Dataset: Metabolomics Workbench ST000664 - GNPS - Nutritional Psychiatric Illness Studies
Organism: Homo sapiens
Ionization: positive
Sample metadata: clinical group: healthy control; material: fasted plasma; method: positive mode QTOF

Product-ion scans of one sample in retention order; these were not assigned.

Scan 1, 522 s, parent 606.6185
strong (>30%): 606.6130
medium (5-30%): 266.2833 284.2952 340.3569 588.6022
weak (<5%): 57.0831 83.0886 109.1039 121.1032 137.1355 217.0157 218.0202 265.2702 268.2726 342.3084 412.0603 593.4825

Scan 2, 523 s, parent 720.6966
strong (>30%): 720.6924
medium (5-30%): 59.0626 579.5331
weak (<5%): 184.0732 278.2829 369.3489 635.5429 644.6325 662.6393 718.3669

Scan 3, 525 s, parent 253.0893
strong (>30%): 59.0631 116.9686 195.0361
medium (5-30%): 134.9782 253.0883
weak (<5%): 88.9373 114.9515 152.9891

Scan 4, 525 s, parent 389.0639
strong (>30%): 195.0358
medium (5-30%): 116.9684 371.0535 389.0606
weak (<5%): 134.9780 152.9890 329.0041

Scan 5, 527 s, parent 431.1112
strong (>30%): 195.0356 237.0822
medium (5-30%): 116.9677 431.1168
weak (<5%): 134.9783 177.0278

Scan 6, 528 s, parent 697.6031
strong (>30%): 369.3496 370.3532 697.6021
medium (5-30%): 59.0630 293.2099 294.2112 311.2211 582.5461 680.5685
weak (<5%): 135.1167 147.1179 161.1298 175.1478 259.2386 312.2215 580.5490 582.5779 679.5908

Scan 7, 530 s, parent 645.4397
strong (>30%): 610.5706 645.4393
medium (5-30%): 341.3041 342.3073 343.3099 344.3141 609.5659
weak (<5%): 195.0289 253.0939 267.2657 345.1572 533.3184 589.3698 607.5668 608.5576 608.5743 628.5804 643.3344

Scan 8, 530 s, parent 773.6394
strong (>30%): 773.6312
medium (5-30%): 184.0728 329.2424 398.3323 669.5339
weak (<5%): 59.0630 105.0306 130.1219 148.1320 341.3013 342.3105 363.2828 397.3278 403.2698 608.5712 632.6116 632.6542 647.5476

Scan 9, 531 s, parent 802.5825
strong (>30%): 184.0735 341.3041 359.3146 427.2495
medium (5-30%): 267.2672 483.3843 785.5573 802.5859
weak (<5%): 179.0004 185.0760 247.0633 285.2799 329.1441 573.4807 744.5746 749.4738 767.5411 784.6921

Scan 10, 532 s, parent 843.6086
strong (>30%): 184.0734 217.0169 648.5592 649.5635
medium (5-30%): 59.0625 218.0213 219.0217 647.5612 723.5278 785.5782
weak (<5%): 195.0354 723.5637 747.5186 783.4900 783.6021 807.5398 825.7123 840.8959

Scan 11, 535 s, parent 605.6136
strong (>30%): 217.0190
medium (5-30%): 218.0230 390.2504 411.0452

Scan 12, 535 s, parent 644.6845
strong (>30%): 609.5682
medium (5-30%): 341.3048 342.3083 343.3115 607.5651 608.5679
weak (<5%): 267.2675 268.2713 627.5811

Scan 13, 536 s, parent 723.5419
strong (>30%): 663.5171 723.5406
medium (5-30%): 323.2251
weak (<5%): 341.2350 341.3056 379.2524 397.2613 603.4963 607.4763 607.5011 681.5332 706.4995 721.2001

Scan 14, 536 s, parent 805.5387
strong (>30%): 745.5202 805.5499
medium (5-30%): 341.3083 405.2268 430.2487
weak (<5%): 184.0698 323.2092 342.3021 343.3122 359.3062 360.3167 428.2643 429.2444 479.2618 608.5641 647.5490 746.4908 788.5518

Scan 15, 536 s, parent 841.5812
strong (>30%): 217.0174 647.5551 841.5840
weak (<5%): 184.0722 783.5640

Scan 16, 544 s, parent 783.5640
strong (>30%): 723.5414 783.5677
medium (5-30%): 184.0735 323.2262 663.5202 724.5472
weak (<5%): 185.0763 341.2365 379.2549 600.5018 664.5259 721.4788 741.5522

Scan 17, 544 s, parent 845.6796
strong (>30%): 184.0722 195.0356 787.5950
medium (5-30%): 116.9675 185.0772 196.0389 633.6320 648.5586 785.5132 785.5856 786.5987 787.6666
weak (<5%): 59.0625 647.5800 651.5783 675.6259 785.4819 828.6705

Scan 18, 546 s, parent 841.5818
strong (>30%): 217.0182 647.5557 841.5831
weak (<5%): 184.0737 783.5668

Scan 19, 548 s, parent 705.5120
strong (>30%): 705.5135
medium (5-30%): 184.0701 369.3557 647.5322 647.5513
weak (<5%): 59.0612 80.9480 185.0834 370.3697 579.3586

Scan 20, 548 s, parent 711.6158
strong (>30%): 711.6220
medium (5-30%): 59.0628
weak (<5%): 60.0658 165.0876 237.0885 279.2752 302.3077 343.2134 493.4128 528.4776 578.5138 635.6340 635.6785 648.6736 653.6779 676.6028 694.6588 709.4447

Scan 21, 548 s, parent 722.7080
strong (>30%): 722.7103
medium (5-30%): 59.0631
weak (<5%): 278.2827 369.3480 607.5641 646.6448 664.6542 704.6888 705.4943

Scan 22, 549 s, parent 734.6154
strong (>30%): 575.5021 734.6256
medium (5-30%): 184.0736 435.3459 437.3633 461.3609 601.5167 649.5626
weak (<5%): 263.2415 439.3790 463.3785 489.3918 547.4713 549.4865 573.4852 635.6430 661.5703 717.5995

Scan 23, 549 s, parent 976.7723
strong (>30%): 976.7803
medium (5-30%): 646.6582 782.5642 782.5949 911.4684 916.6473 941.7747
weak (<5%): 59.0651 606.5532 664.5151 872.5748 891.6637 891.7058 894.6922 911.5033 916.6826 917.6443 973.6532

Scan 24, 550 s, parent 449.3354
strong (>30%): 59.0642 449.3362
medium (5-30%): 116.9682 170.9129 195.0328 253.0892 254.9991 255.0975 290.9560 303.0252
weak (<5%): 196.0389

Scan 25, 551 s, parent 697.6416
strong (>30%): 697.6396
medium (5-30%): 59.0634 582.5435 652.6501
weak (<5%): 339.2843 342.3051 364.3193 370.3505 538.5052 580.5355 634.6498 637.4389 662.5855 679.6468 679.6758 679.6934 680.6041 695.4088

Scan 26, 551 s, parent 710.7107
strong (>30%): 710.7090
medium (5-30%): 59.0627 411.3453 439.3795 465.3886 467.4048 493.4247 521.4568
weak (<5%): 183.1739 285.2510 369.3484 381.3089 437.3596 549.4930 634.6420 647.6457 652.6575 665.6552

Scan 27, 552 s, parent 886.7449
strong (>30%): 589.4785 886.7426
medium (5-30%): 575.5039 587.4637 599.5033 601.5189 613.4814 869.7156
weak (<5%): 179.1431 277.2151 337.2790 549.4850 567.4391 573.4858 577.5141 591.4941 615.5007 851.7053

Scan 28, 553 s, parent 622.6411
strong (>30%): 622.6449
medium (5-30%): 268.3004 354.3748 604.6398
weak (<5%): 195.0302 254.2896 268.2690 282.3143 286.3091 311.2907 340.3540 371.0609 429.1048 565.0875 587.5499 605.5895

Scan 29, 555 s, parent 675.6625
strong (>30%): 360.3510 640.6230
medium (5-30%): 675.6582
weak (<5%): 638.5659 658.6357

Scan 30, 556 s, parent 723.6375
strong (>30%): 723.6332
medium (5-30%): 59.0625
weak (<5%): 323.2234 335.2107 424.3133 564.5073 608.5645 608.5967 660.6673 663.4869 663.5084 663.5280 663.6322 664.6497 665.6401 681.6180 706.4839 706.5065

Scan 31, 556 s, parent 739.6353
strong (>30%): 680.6153
medium (5-30%): 59.0627 681.6177
weak (<5%): 80.9493 439.3494 440.3662 441.3922 442.3856 465.3802 468.3908 524.4706 550.4909 578.5195 681.5730 685.5109 704.5604 721.5955 737.2155

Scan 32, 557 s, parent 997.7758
strong (>30%): 429.3729 997.7760
medium (5-30%): 430.3784 445.3659 488.4371 937.5783
weak (<5%): 59.0627 339.1069 344.1034 446.3631 503.4058 504.4189 640.6320 685.5368 803.6526 803.6764 855.5914 937.5577

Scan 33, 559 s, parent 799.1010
strong (>30%): 217.0177 411.0453 605.0714
medium (5-30%): 587.0587 799.0980
weak (<5%): 393.0303 502.4991 780.6993 780.7219

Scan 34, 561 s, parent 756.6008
strong (>30%): 756.6011
medium (5-30%): 337.2390 696.5838
weak (<5%): 100.1140 184.0737 355.2528 373.2645 397.2996 415.2985 416.3132 636.5361 697.5800 714.5992

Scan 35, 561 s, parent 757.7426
strong (>30%): 675.5867 757.7372
medium (5-30%): 100.1133 337.2395 338.2437 697.5828
weak (<5%): 83.0878 184.0732 355.2510 356.2466 356.2763 397.2850 398.3026 637.5303 669.5581 696.5844 715.5891 755.2773

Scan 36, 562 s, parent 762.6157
strong (>30%): 465.3918 680.6167
medium (5-30%): 184.0729 463.3769 489.3911 491.4064 517.4216 545.4556 547.4709 573.4844 601.5171 702.5942 745.6290
weak (<5%): 467.4070 493.4227 519.4360 575.4968 760.2339

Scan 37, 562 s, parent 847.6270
strong (>30%): 195.0359 847.6378
medium (5-30%): 116.9674 680.6082 830.7202
weak (<5%): 59.0618 134.9815 184.0739 429.3886 431.3656 465.3959 662.6064 680.6539 683.6421 787.5635 788.6257 789.6036 789.6288

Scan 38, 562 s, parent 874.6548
strong (>30%): 217.0176 680.6165 874.6441
weak (<5%): 195.0382 575.5032 577.5075 577.5337 601.5140 603.5266 678.4258 857.7330

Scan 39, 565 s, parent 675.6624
strong (>30%): 640.6246
medium (5-30%): 360.3516 675.6592
weak (<5%): 658.6372

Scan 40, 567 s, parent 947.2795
strong (>30%): 947.2756
medium (5-30%): 359.3176 571.3337 572.3292
weak (<5%): 59.0620 341.3032 342.3147 360.3170 483.3931 484.3969 556.2998 569.3322 570.3240 572.3486 912.6085 929.6564 930.6313 930.6765

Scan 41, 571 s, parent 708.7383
strong (>30%): 369.3521 708.7309
medium (5-30%): 59.0627 663.4698 673.5836
weak (<5%): 175.1547 189.1563 277.2144 295.2187 295.2380 367.3275 371.3636 411.3652 650.6763 673.5497 690.6674 691.4735 691.5638

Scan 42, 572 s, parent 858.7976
strong (>30%): 547.4691 549.4847 841.6836
medium (5-30%): 573.4847 575.4997
weak (<5%): 59.0623 184.0719 195.0361 545.4491 561.4520 571.4706 585.4467 587.4643 599.5032 601.5087 613.4798 763.5017 823.6707

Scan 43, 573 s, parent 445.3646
strong (>30%): 445.3634
medium (5-30%): 59.0614 69.0715 139.0738 297.0041 307.3031 341.0067 427.3451 428.3606
weak (<5%): 81.0737 107.0895 175.1135 181.1580 195.0438 319.2223 347.2627 417.3676 429.0828

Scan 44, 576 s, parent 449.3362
strong (>30%): 59.0624
medium (5-30%): 195.0393 237.0833
weak (<5%): 195.0294 197.0387

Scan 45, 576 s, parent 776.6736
strong (>30%): 575.4982 776.6677
medium (5-30%): 264.2695 479.4063 503.4040 521.4540 547.4686 758.7345
weak (<5%): 477.3941 491.4013 502.4948 505.4229 517.4210 519.4326 522.5224 587.4910 741.6100 759.6473

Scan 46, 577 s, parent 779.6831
strong (>30%): 744.6168 779.6768
medium (5-30%): 59.0624 474.3311 719.5829 762.6254
weak (<5%): 221.0464 222.0483 237.0419 323.2264 473.3318 473.3518 480.2917 491.3395 492.3369 577.5026 761.6296 761.7466

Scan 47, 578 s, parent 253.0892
strong (>30%): 59.0632 116.9684 195.0368
medium (5-30%): 134.9785 253.0910
weak (<5%): 88.9375 114.9521 152.9896

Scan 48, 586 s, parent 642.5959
strong (>30%): 607.5616
medium (5-30%): 341.3048 642.5988
weak (<5%): 267.2711 625.5779

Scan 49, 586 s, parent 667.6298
strong (>30%): 59.0633 667.6280
medium (5-30%): 147.1197 195.0326 369.3610 370.3540 649.6610
weak (<5%): 135.1173 369.3371

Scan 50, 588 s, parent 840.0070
strong (>30%): 495.4352 551.5270 552.4990 566.4998 579.5296 601.5057 762.5359 774.5300 780.6176 782.5921 792.5567 823.6896
medium (5-30%): 549.4839 552.5237 567.4301 575.5037 762.4689 837.0248

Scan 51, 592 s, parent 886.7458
strong (>30%): 575.5008 577.5155 886.7425
medium (5-30%): 869.7175
weak (<5%): 313.2732 551.5028 573.4822 587.4647 589.4822 599.4987 601.5183 603.5336 613.4791 851.6984

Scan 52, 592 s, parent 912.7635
strong (>30%): 601.5165 603.5310 912.7592
medium (5-30%): 613.4792 895.7316
weak (<5%): 339.2879 575.4993 577.5172 599.4988 615.4937 625.5184 877.7246

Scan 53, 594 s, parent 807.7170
strong (>30%): 807.7106
medium (5-30%): 59.0633 547.4714
weak (<5%): 184.0747 493.4065 493.4216 495.4382 519.4343 521.4479 521.4807 548.4640 549.4580 549.4868 575.4939 577.5132 603.5311 624.5082 789.7752

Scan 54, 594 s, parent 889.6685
strong (>30%): 889.6592
medium (5-30%): 601.5168 602.5167
weak (<5%): 88.0775 573.4936 574.4766 574.5017 575.4992 576.5048 577.5072 578.5142 580.5186 590.4770 604.5225 604.5441 872.7307 873.6873 886.8270

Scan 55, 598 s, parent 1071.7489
strong (>30%): 195.0360 1071.7441
weak (<5%): 116.9677 901.7213 923.7020 950.7307

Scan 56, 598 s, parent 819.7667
strong (>30%): 520.4420 521.4534 522.4565 546.4572 547.4690 548.4720 573.4843 574.4877 576.5031 602.5187 802.6940
medium (5-30%): 519.4378 523.4695 524.4728 545.4524 550.4872 575.5001 601.5151

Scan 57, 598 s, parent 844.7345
strong (>30%): 545.4532 547.4675 573.4827 599.4981 827.7051 844.7306
medium (5-30%): 263.2367 549.4874 571.4685 575.4992 601.5135 809.6964 842.0255
weak (<5%): 245.2266 261.2212 285.2423 311.2575 337.2733

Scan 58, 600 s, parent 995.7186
strong (>30%): 195.0354 650.5193
medium (5-30%): 647.4958 648.5012 649.5140 978.7544
weak (<5%): 116.9680 311.2421 623.5092 674.5049 674.5378 676.5182 696.5035 698.5244 850.7095 935.6854 992.5234

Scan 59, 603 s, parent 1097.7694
strong (>30%): 195.0360 1097.7670
medium (5-30%): 116.9688
weak (<5%): 134.9791 870.7271 875.7016 902.7250 903.7389

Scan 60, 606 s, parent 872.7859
strong (>30%): 573.4813 574.4883 575.4932 576.5037 577.5062 598.4888 599.4932 600.5041 601.5078 855.7297
medium (5-30%): 261.2208 262.2243 572.4721 597.4851 602.5189 603.5226 837.7178 869.9582
